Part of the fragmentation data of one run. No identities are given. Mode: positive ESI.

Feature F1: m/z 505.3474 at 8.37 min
(81.0709,100)
(89.0592,147)
(95.0844,97)
(99.1176,105)
(103.0408,89)
(114.0922,79)
(125.0941,114)
(139.0717,88)
(144.0838,141)
(151.1481,97)
(172.8611,63)
(173.1644,77)
(175.0898,143)
(199.1408,97)
(203.0905,73)
(263.2062,71)
(265.1708,68)
(292.2714,113)
(310.9329,123)
(316.2910,86)
(319.3247,75)
(354.1961,123)
(356.2043,100)
(358.2671,71)
(372.7659,61)
(378.2167,100)
(421.2335,63)
(428.2516,107)
(465.2364,70)
(468.4406,70)
(481.2673,93)
(482.2491,97)
(486.3922,95)
(489.4220,66)
(502.6601,63)
(505.3498,999)

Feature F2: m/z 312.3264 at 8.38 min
(118.0889,354)
(149.0633,376)
(163.0717,180)
(184.8894,309)
(200.8557,196)
(203.8646,219)
(232.9729,34)
(243.0348,168)
(258.1734,326)
(270.2731,270)
(300.0578,230)
(310.3198,382)
(312.3279,999)

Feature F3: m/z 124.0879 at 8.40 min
(74.9907,149)
(105.9549,154)
(124.0880,999)

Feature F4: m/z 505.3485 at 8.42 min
(97.0974,40)
(133.0889,30)
(147.0916,30)
(175.0030,30)
(193.1162,34)
(194.1314,39)
(207.1075,48)
(231.0500,35)
(249.0999,20)
(267.0613,37)
(276.8865,20)
(303.1891,22)
(309.2734,27)
(314.2472,33)
(333.2820,22)
(339.6817,29)
(346.1941,26)
(367.2784,28)
(381.8167,24)
(391.3026,38)
(395.3437,39)
(426.3571,39)
(428.3667,30)
(463.3493,33)
(464.3533,51)
(467.3568,20)
(469.3488,28)
(471.3535,28)
(471.3945,35)
(480.2036,27)
(487.3438,23)
(488.3537,22)
(502.3569,24)
(503.2752,19)
(503.3133,32)
(505.3503,999)

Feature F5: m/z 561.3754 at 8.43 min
(89.0630,88)
(117.0908,78)
(133.0889,133)
(151.0332,76)
(207.1475,97)
(209.9091,78)
(221.1148,110)
(227.1234,108)
(241.2158,97)
(263.1706,107)
(263.1806,76)
(263.1910,114)
(264.1681,105)
(270.1761,89)
(271.2130,97)
(287.0575,76)
(296.8739,76)
(307.1818,110)
(309.0707,86)
(314.0781,86)
(324.1490,107)
(333.1884,97)
(351.2874,82)
(363.7817,82)
(397.3860,78)
(417.3093,82)
(425.3725,78)
(458.8436,95)
(461.1417,105)
(524.3950,88)
(531.3053,84)
(553.1583,120)
(554.6227,89)
(558.4318,105)
(559.4105,247)
(561.3759,999)

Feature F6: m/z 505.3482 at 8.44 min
(97.1032,243)
(109.1026,266)
(111.0381,266)
(149.0607,101)
(159.1077,82)
(163.1528,165)
(208.1013,275)
(226.9106,234)
(242.8456,225)
(301.8163,192)
(306.2601,151)
(313.2787,229)
(348.7805,151)
(368.7159,165)
(387.2547,422)
(433.2933,220)
(455.2480,87)
(459.7680,243)
(463.3513,179)
(469.4045,151)
(471.2670,151)
(471.4656,170)
(472.3076,183)
(502.3611,78)
(502.8470,257)
(503.3169,151)
(505.3507,999)

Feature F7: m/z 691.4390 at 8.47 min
(83.0862,49)
(95.0882,38)
(135.0801,37)
(171.1351,53)
(209.0785,131)
(210.0878,62)
(211.1015,80)
(212.0951,38)
(227.1302,122)
(229.1291,40)
(237.9971,43)
(336.2172,45)
(397.2199,54)
(399.2229,42)
(417.2362,40)
(417.2728,45)
(433.2190,42)
(435.1900,122)
(437.2137,56)
(453.2780,43)
(470.3657,46)
(477.3371,42)
(483.3647,80)
(484.3736,48)
(503.3325,45)
(504.3481,43)
(505.3488,138)
(535.3914,40)
(679.9901,38)
(687.4442,51)
(687.9612,62)
(688.4472,46)
(689.4174,52)
(689.4629,146)
(689.5023,54)
(691.4387,999)

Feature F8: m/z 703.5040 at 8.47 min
(121.0976,269)
(127.1077,263)
(133.0827,306)
(133.1004,322)
(177.1131,274)
(179.1136,279)
(183.2101,311)
(221.1473,328)
(223.1384,360)
(233.0759,317)
(233.1670,344)
(245.1436,311)
(283.2641,349)
(305.3529,306)
(321.1959,328)
(327.2920,306)
(340.0702,269)
(378.3481,279)
(392.2155,381)
(401.2313,269)
(413.2016,317)
(422.2417,311)
(439.3519,317)
(447.2710,269)
(457.3714,269)
(491.1561,295)
(521.8669,274)
(529.3688,381)
(551.3177,269)
(573.4029,349)
(670.4183,328)
(680.9183,360)
(684.5128,269)
(697.4671,295)
(701.9789,365)
(703.5010,999)

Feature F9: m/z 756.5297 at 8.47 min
(101.0947,234)
(114.0900,284)
(115.1131,207)
(173.1536,222)
(184.0749,180)
(185.1418,245)
(198.1125,171)
(200.1828,195)
(214.1521,186)
(227.1294,251)
(233.0790,195)
(245.8257,192)
(249.2066,171)
(273.7002,198)
(274.1905,186)
(300.2367,195)
(303.1752,171)
(311.1642,174)
(313.2823,230)
(330.2415,213)
(331.7486,186)
(388.2791,201)
(443.2901,198)
(446.2920,195)
(457.3247,174)
(509.3766,189)
(581.4808,210)
(613.3332,186)
(686.4490,293)
(686.9562,177)
(752.5791,346)
(753.4932,180)
(754.0520,869)
(754.4763,204)
(754.5526,976)
(756.5276,999)

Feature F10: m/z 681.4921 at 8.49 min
(89.0582,439)
(114.9645,213)
(129.0946,209)
(133.0822,274)
(140.0794,269)
(147.1184,248)
(169.0792,278)
(175.1531,343)
(181.1255,209)
(187.1382,221)
(190.0977,217)
(195.0999,209)
(205.0672,226)
(245.1470,213)
(249.1065,256)
(253.1514,313)
(276.1860,209)
(277.1349,209)
(305.1761,265)
(310.1870,213)
(311.2982,217)
(339.1987,221)
(347.7238,261)
(369.1518,217)
(457.3167,209)
(493.3577,348)
(499.3367,230)
(550.3898,217)
(596.5099,265)
(664.4820,382)
(674.0012,226)
(678.4465,291)
(678.4811,343)
(678.5341,256)
(679.4787,999)
(681.4904,404)

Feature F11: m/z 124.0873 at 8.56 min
(123.0923,113)
(124.0359,104)
(124.0875,999)
(124.1267,118)

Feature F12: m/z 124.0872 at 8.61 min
(101.9140,99)
(103.8497,161)
(124.0875,999)

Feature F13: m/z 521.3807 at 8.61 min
(85.1008,193)
(90.0621,187)
(111.1179,202)
(123.0394,177)
(133.0892,187)
(134.0863,227)
(135.0826,159)
(149.1314,143)
(162.8587,187)
(178.1149,202)
(188.0995,177)
(188.9046,168)
(196.1422,140)
(205.0872,165)
(214.1589,237)
(227.1926,140)
(243.1528,401)
(245.1626,187)
(253.1420,168)
(267.1559,224)
(298.3422,184)
(300.0340,240)
(313.2722,190)
(365.6881,180)
(382.3280,196)
(397.3905,209)
(438.7278,177)
(448.8708,165)
(485.3366,190)
(486.4102,193)
(511.3715,202)
(513.4144,168)
(518.8838,177)
(519.3624,265)
(519.4228,143)
(521.3817,999)

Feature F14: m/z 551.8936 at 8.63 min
(117.0888,400)
(133.0891,999)
(155.0989,504)
(166.0940,599)
(174.1391,519)
(177.1145,543)
(193.1414,495)
(210.9707,392)
(222.1066,400)
(244.1552,504)
(254.1430,799)
(258.0460,471)
(279.2173,536)
(337.0968,392)
(337.2647,376)
(348.7292,672)
(358.2675,488)
(367.2942,376)
(368.8045,576)
(385.2199,464)
(407.3315,456)
(413.7965,456)
(414.7555,400)
(415.2495,424)
(507.2306,384)
(519.8851,415)
(542.3882,439)
(542.8792,528)
(543.3875,639)
(543.4212,568)
(549.4073,607)
(550.3725,703)
(551.8865,528)

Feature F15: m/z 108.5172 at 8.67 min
(108.0567,999)
(108.0815,617)

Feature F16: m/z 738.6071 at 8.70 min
(133.0960,163)
(145.0712,165)
(145.1220,999)
(146.1254,434)
(207.1050,141)
(207.1422,165)
(217.1781,165)
(239.1735,144)
(253.1452,184)
(268.2000,149)
(280.1382,155)
(289.2390,658)
(307.1207,139)
(311.7261,192)
(314.9071,144)
(333.2209,218)
(347.1126,139)
(347.2570,226)
(352.8025,168)
(361.3011,163)
(394.3569,155)
(433.3489,288)
(435.2288,160)
(436.2663,165)
(526.6882,139)
(571.3853,176)
(649.5147,205)
(655.4532,152)
(663.4937,173)
(664.3081,176)
(721.5826,402)
(722.5948,309)
(730.9415,139)
(736.1351,144)
(736.5392,208)
(738.6085,549)

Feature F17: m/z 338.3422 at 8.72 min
(93.0715,637)
(93.0849,247)
(97.0975,561)
(100.0740,485)
(114.0899,999)
(150.1406,618)
(152.1471,571)
(181.0855,714)
(205.1983,552)
(209.9095,533)
(212.1997,533)
(221.2334,380)
(231.2377,552)
(240.2354,333)
(254.0601,171)
(254.1425,494)
(261.2589,342)
(266.1334,276)
(274.1778,133)
(284.2927,485)
(293.0403,618)
(296.3438,399)
(313.8848,533)
(320.2956,523)
(321.3140,399)
(336.2251,371)
(338.3392,980)

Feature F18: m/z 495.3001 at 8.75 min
(95.0495,273)
(107.9760,223)
(133.0890,238)
(149.0900,138)
(167.1048,196)
(173.1330,173)
(201.8883,135)
(221.1889,196)
(234.8245,219)
(240.2321,261)
(256.0442,184)
(283.1472,230)
(283.2676,135)
(284.2555,204)
(298.8091,111)
(302.8190,165)
(321.0073,265)
(324.0956,219)
(345.2332,161)
(350.8147,177)
(375.1611,200)
(427.3513,142)
(439.8607,181)
(451.3630,211)
(451.4644,111)
(453.3712,219)
(454.7651,230)
(458.7843,181)
(461.3470,127)
(465.7769,184)
(476.2609,146)
(479.4854,177)
(492.2850,158)
(492.3644,192)
(493.2190,230)
(495.2931,999)

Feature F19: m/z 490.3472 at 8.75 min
(140.0628,788)
(184.8039,563)
(201.1489,633)
(208.8823,605)
(231.0108,718)
(234.1243,746)
(235.1475,591)
(237.8500,619)
(249.1942,535)
(274.8000,591)
(285.2753,661)
(311.2486,605)
(318.7921,535)
(323.1050,520)
(351.2430,506)
(353.8072,999)
(361.1984,859)
(369.7898,760)
(372.1637,689)
(372.6701,577)
(372.9925,605)
(379.2537,506)
(391.7631,703)
(409.7782,591)
(413.2706,520)
(415.8124,802)
(417.2549,703)
(418.2612,802)
(427.8076,563)
(444.2871,619)
(447.1662,859)
(469.2845,718)
(473.3110,577)
(488.3145,535)
(488.3628,549)
(490.3418,549)

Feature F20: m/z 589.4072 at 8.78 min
(82.9450,123)
(90.9794,89)
(99.1196,128)
(117.0887,130)
(135.0848,134)
(144.0767,104)
(184.8904,134)
(211.1409,113)
(271.1738,104)
(289.1700,80)
(295.2220,80)
(307.1552,84)
(307.1926,251)
(308.1908,119)
(331.1553,97)
(333.1682,188)
(334.1647,93)
(334.1931,91)
(346.7975,82)
(363.9829,93)
(381.3005,85)
(393.2952,84)
(399.3582,84)
(425.7336,113)
(427.3554,95)
(428.3495,84)
(459.3593,126)
(483.3150,111)
(505.2844,113)
(540.3018,117)
(542.6656,95)
(571.3914,87)
(573.4033,121)
(587.0601,93)
(587.4314,228)
(589.4088,999)

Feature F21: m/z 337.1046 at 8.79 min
(99.0821,296)
(137.1328,348)
(163.1454,158)
(168.0339,361)
(230.0029,322)
(238.1324,283)
(296.1555,230)
(297.2238,250)
(319.2788,296)
(321.3047,394)
(335.1906,250)
(337.1043,999)

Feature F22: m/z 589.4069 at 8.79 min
(113.1324,131)
(139.1094,101)
(143.1287,93)
(145.1215,119)
(205.0843,95)
(223.0912,99)
(236.2372,127)
(289.1499,103)
(300.2613,113)
(305.1746,87)
(307.1972,129)
(307.3366,131)
(308.0340,127)
(315.2034,97)
(331.8432,87)
(333.1663,87)
(343.2013,107)
(363.2099,139)
(379.3585,109)
(405.3358,89)
(411.3737,95)
(412.3742,99)
(435.0006,115)
(442.3787,111)
(474.3169,172)
(494.4313,115)
(506.6818,93)
(517.3950,109)
(537.4502,125)
(570.5131,103)
(586.4282,133)
(586.9112,123)
(587.0509,103)
(587.3832,287)
(587.4199,281)
(589.4094,999)

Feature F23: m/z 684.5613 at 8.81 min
(90.9756,198)
(131.1059,279)
(133.0882,444)
(139.1539,195)
(157.0883,235)
(168.1138,228)
(171.1015,187)
(177.1134,349)
(178.1255,312)
(227.1207,213)
(227.2072,213)
(245.1351,242)
(285.2621,202)
(310.2851,231)
(312.0490,213)
(315.0728,228)
(319.2149,217)
(321.2747,224)
(367.3208,261)
(377.2589,209)
(399.2473,235)
(401.2199,213)
(429.3842,356)
(432.2478,231)
(434.2381,209)
(507.9068,198)
(515.7368,206)
(614.9303,202)
(618.3414,228)
(664.4565,290)
(666.4309,195)
(667.5340,305)
(668.5402,334)
(681.5191,268)
(682.5533,301)
(684.5519,999)

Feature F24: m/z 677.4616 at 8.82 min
(95.0535,221)
(95.0864,182)
(115.1181,174)
(117.0974,165)
(124.0824,168)
(177.1214,185)
(227.2046,197)
(229.1445,185)
(230.1205,185)
(232.1061,174)
(269.1417,188)
(283.2718,215)
(309.2739,218)
(315.2210,185)
(334.2195,200)
(365.1333,159)
(365.1941,209)
(395.3652,269)
(396.3766,236)
(403.2413,180)
(411.3697,191)
(418.2526,185)
(421.3400,161)
(426.3084,200)
(481.3289,200)
(485.3585,174)
(497.2644,159)
(586.7379,236)
(631.5927,168)
(640.5903,161)
(642.6347,182)
(672.5571,159)
(674.4750,308)
(674.8997,203)
(675.4716,565)
(677.4687,999)

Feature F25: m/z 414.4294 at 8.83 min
(80.9493,422)
(121.0671,400)
(161.0976,474)
(162.9093,266)
(168.0390,340)
(183.1053,311)
(242.8459,289)
(250.0611,363)
(277.1415,281)
(291.0086,392)
(318.3061,229)
(336.3524,429)
(352.3990,311)
(353.4036,207)
(354.7877,111)
(366.4106,237)
(368.8004,340)
(373.0656,340)
(378.4064,437)
(383.3492,229)
(392.8618,407)
(395.3560,400)
(396.4180,977)
(397.4270,340)
(399.3186,266)
(399.3646,363)
(411.3694,340)
(412.3175,326)
(412.3710,829)
(412.4507,348)
(414.4274,999)

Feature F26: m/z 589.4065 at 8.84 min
(109.1027,514)
(129.0900,466)
(130.1629,619)
(149.1313,581)
(173.0965,581)
(180.1129,438)
(187.1164,533)
(210.1225,571)
(217.1980,514)
(250.0564,923)
(251.1752,571)
(267.2045,628)
(284.8089,552)
(307.1205,552)
(307.1949,694)
(329.9915,428)
(333.1739,847)
(334.1721,561)
(335.1977,542)
(362.1859,989)
(419.2654,447)
(428.3589,504)
(432.3095,571)
(443.8013,581)
(474.3150,675)
(475.3331,542)
(491.7957,533)
(518.3312,476)
(522.4943,495)
(530.3852,904)
(531.3929,476)
(547.2415,552)
(554.3751,685)
(569.3217,485)
(586.4391,514)
(587.4161,999)

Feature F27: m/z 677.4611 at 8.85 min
(100.1197,229)
(107.0876,181)
(149.1944,220)
(169.1955,181)
(171.1170,175)
(175.1294,175)
(177.1107,199)
(177.1636,172)
(201.0982,169)
(227.2045,184)
(227.2495,202)
(234.1305,220)
(242.1869,232)
(245.1874,175)
(252.2728,202)
(267.1688,223)
(271.2132,232)
(323.1372,193)
(327.9940,178)
(338.2437,175)
(343.2011,196)
(369.7822,178)
(371.0984,181)
(374.2068,193)
(391.2053,166)
(424.7704,178)
(469.3707,169)
(487.3355,181)
(511.3936,205)
(640.9422,257)
(653.3524,172)
(663.4542,175)
(674.4734,214)
(674.9687,208)
(675.4718,495)
(677.4593,999)

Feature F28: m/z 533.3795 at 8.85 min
(90.9756,38)
(92.0577,35)
(95.0864,37)
(99.1138,41)
(127.1460,43)
(143.1096,44)
(147.0991,36)
(161.1229,47)
(177.1082,41)
(191.0693,44)
(210.1169,32)
(226.9500,53)
(260.9216,45)
(277.1946,33)
(291.9727,75)
(300.8575,34)
(315.2493,45)
(324.2282,62)
(355.3198,38)
(370.7540,40)
(378.8669,45)
(426.7970,37)
(438.3780,40)
(465.3698,33)
(478.3199,34)
(489.4489,37)
(495.3733,45)
(503.5302,37)
(514.8298,50)
(526.2867,36)
(527.3042,37)
(531.2419,32)
(531.3661,92)
(531.8648,89)
(533.3832,999)

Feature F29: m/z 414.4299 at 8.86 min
(109.0966,449)
(123.1166,527)
(125.1387,380)
(205.1157,77)
(251.1312,318)
(282.8364,124)
(284.9130,356)
(285.8466,271)
(317.1086,496)
(320.0786,310)
(366.4128,341)
(367.4313,527)
(378.4259,318)
(381.3086,395)
(392.2160,310)
(396.4130,999)
(397.3501,449)
(397.4182,790)
(399.3466,256)
(412.3305,434)
(412.3702,349)
(414.4256,573)

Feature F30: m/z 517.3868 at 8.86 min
(113.0944,217)
(155.0742,221)
(158.9777,131)
(165.1269,203)
(169.0896,217)
(186.0493,226)
(210.9187,136)
(239.1735,190)
(244.0806,240)
(258.1769,276)
(261.1175,122)
(261.1468,850)
(261.2332,127)
(261.8247,140)
(262.1143,154)
(271.1839,154)
(284.8292,217)
(295.2291,212)
(302.7985,158)
(304.3225,145)
(308.8336,163)
(320.8615,181)
(330.8156,140)
(335.2488,149)
(387.1419,154)
(417.2937,212)
(448.0330,258)
(470.9400,167)
(475.4070,262)
(479.3987,145)
(503.3027,203)
(511.1512,118)
(512.1404,118)
(514.4149,199)
(515.3472,439)
(517.3876,999)

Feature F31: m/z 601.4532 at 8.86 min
(123.1166,91)
(125.0609,97)
(138.1357,101)
(141.0906,92)
(159.1156,111)
(175.0940,91)
(175.1216,114)
(177.1108,97)
(183.2104,87)
(233.1188,97)
(235.1568,91)
(253.1958,86)
(283.1976,92)
(287.2903,89)
(306.1320,89)
(307.2390,112)
(309.2774,87)
(313.2722,122)
(317.1369,104)
(327.1630,96)
(327.2313,99)
(347.2088,92)
(347.2569,102)
(411.3619,244)
(412.3652,87)
(413.3636,86)
(413.4326,87)
(418.2417,107)
(437.3409,102)
(537.7222,97)
(545.4064,94)
(557.3469,92)
(598.4135,92)
(599.4354,135)
(599.5046,99)
(601.4583,999)

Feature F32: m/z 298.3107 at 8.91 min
(97.0642,175)
(109.1048,148)
(161.1330,141)
(173.1279,134)
(184.8959,182)
(197.2043,175)
(235.9348,103)
(242.1463,141)
(256.9102,155)
(263.1419,165)
(268.9753,120)
(298.3070,999)

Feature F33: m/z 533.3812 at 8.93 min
(85.1026,27)
(153.1221,27)
(205.1469,34)
(225.1178,35)
(237.1670,28)
(268.8742,23)
(279.1593,32)
(284.8190,21)
(305.8189,26)
(309.1515,31)
(314.9104,23)
(332.1003,20)
(374.2185,30)
(392.7437,24)
(409.3077,29)
(416.7009,25)
(429.9074,21)
(438.5236,22)
(455.3420,22)
(468.5744,21)
(495.3897,58)
(495.4219,30)
(500.2077,27)
(502.8299,26)
(505.8792,20)
(514.4463,25)
(530.2898,28)
(530.3807,30)
(531.1410,21)
(531.3760,112)
(531.4297,22)
(531.8698,30)
(533.3804,999)

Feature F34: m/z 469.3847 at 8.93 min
(111.1179,51)
(123.1188,68)
(128.9591,60)
(141.0504,56)
(144.9802,66)
(151.1483,54)
(155.1459,67)
(157.0435,72)
(176.1042,61)
(201.1913,33)
(208.8824,39)
(252.8763,39)
(270.2426,65)
(272.2521,61)
(273.3224,50)
(284.8157,49)
(295.2256,69)
(296.9222,41)
(300.2578,72)
(300.8471,51)
(334.8521,74)
(339.3232,38)
(353.8186,40)
(400.2289,66)
(426.8010,58)
(427.2858,69)
(427.3556,40)
(431.3925,39)
(439.5275,63)
(442.7174,54)
(451.3524,52)
(454.3796,33)
(466.5356,77)
(467.5293,55)
(467.5637,33)
(469.3854,999)

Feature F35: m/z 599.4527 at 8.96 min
(87.0429,139)
(103.0369,166)
(151.1092,159)
(154.0930,149)
(155.1064,143)
(157.0660,173)
(160.9943,166)
(169.1258,183)
(170.1200,219)
(179.1086,179)
(203.1304,139)
(208.1419,186)
(228.2019,146)
(257.1494,219)
(281.2340,156)
(286.2065,176)
(295.2155,153)
(308.2365,149)
(334.9651,193)
(340.8961,222)
(345.2225,252)
(362.2635,193)
(366.7610,212)
(388.7945,196)
(397.3787,149)
(429.3846,159)
(441.2465,163)
(449.2626,149)
(461.3859,163)
(471.3242,149)
(474.3111,173)
(548.3260,176)
(579.3117,222)
(596.3597,193)
(597.4623,153)
(599.4499,999)

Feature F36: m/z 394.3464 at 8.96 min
(87.9802,215)
(123.1166,212)
(125.1366,178)
(135.1196,186)
(145.0999,178)
(147.1208,115)
(149.1290,111)
(158.9677,256)
(160.1177,119)
(193.8299,52)
(196.0782,137)
(198.2276,167)
(226.9620,171)
(250.1494,115)
(275.2717,119)
(303.2311,97)
(308.2365,208)
(322.2590,71)
(323.0660,108)
(323.2554,115)
(326.1965,167)
(331.8325,182)
(336.2652,119)
(374.8188,167)
(375.3694,104)
(388.2537,71)
(392.3894,208)
(394.3463,999)

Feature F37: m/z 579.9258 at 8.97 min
(81.0325,252)
(87.0818,217)
(99.0821,204)
(101.0928,204)
(115.0790,220)
(115.1120,463)
(116.1142,217)
(131.0900,211)
(137.0491,220)
(140.0677,201)
(157.1208,214)
(170.2004,243)
(173.1547,999)
(175.1334,246)
(185.1361,223)
(214.1592,310)
(215.1638,217)
(231.1899,278)
(243.1770,259)
(244.1769,259)
(271.8752,223)
(299.2357,214)
(345.9987,227)
(367.2104,255)
(393.0316,217)
(472.8619,230)
(519.1421,198)
(571.9210,418)
(577.4081,542)
(577.5226,236)
(578.4050,341)
(579.9297,211)

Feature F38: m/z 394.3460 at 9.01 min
(149.0245,154)
(158.9726,157)
(173.0233,35)
(206.0819,157)
(225.1118,115)
(226.9579,265)
(228.8797,133)
(235.0287,136)
(248.2443,143)
(263.8680,66)
(275.2781,300)
(283.0503,154)
(294.0585,175)
(297.2751,286)
(317.2182,220)
(323.2516,175)
(331.0360,70)
(345.3553,265)
(351.2021,206)
(377.3360,164)
(392.3257,157)
(394.3470,999)

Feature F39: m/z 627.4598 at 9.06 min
(111.0823,264)
(118.8918,279)
(132.9859,230)
(133.0868,253)
(146.9448,192)
(151.0701,200)
(151.1189,241)
(183.1051,207)
(191.1215,222)
(197.0777,192)
(203.1417,226)
(258.8353,219)
(265.2131,215)
(271.2068,189)
(272.2062,245)
(275.2683,185)
(279.1940,211)
(297.1382,200)
(310.0400,211)
(326.3113,234)
(351.2768,189)
(371.1713,207)
(376.1940,226)
(397.3786,343)
(426.3830,219)
(427.3516,241)
(446.9102,207)
(463.3521,204)
(485.3541,245)
(529.8956,238)
(541.4024,200)
(618.9199,290)
(624.3571,207)
(624.5260,189)
(625.4395,392)
(627.4584,999)

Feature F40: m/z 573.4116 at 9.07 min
(82.9415,113)
(200.9517,103)
(215.1229,156)
(219.1890,111)
(227.1956,100)
(229.1204,94)
(263.1613,90)
(315.1722,115)
(316.8219,90)
(316.8962,105)
(317.1228,115)
(317.1713,995)
(318.1848,125)
(319.1841,148)
(324.2247,137)
(331.2460,111)
(347.1940,96)
(401.2438,88)
(413.7884,96)
(416.3277,88)
(418.2973,129)
(441.1378,103)
(505.3474,193)
(508.7405,105)
(521.6452,107)
(525.4069,92)
(528.9305,121)
(529.4976,107)
(536.9987,96)
(538.0034,100)
(539.5769,94)
(566.4227,94)
(570.4229,117)
(571.4474,100)
(571.4673,92)
(573.4118,999)

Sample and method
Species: Homo sapiens
Mass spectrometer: maXis
Method: C18 reverse phase, ESI positive, maXis
Extract: ethanol-water (1:1)
Material: skin swab
Clinical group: healthy
Title: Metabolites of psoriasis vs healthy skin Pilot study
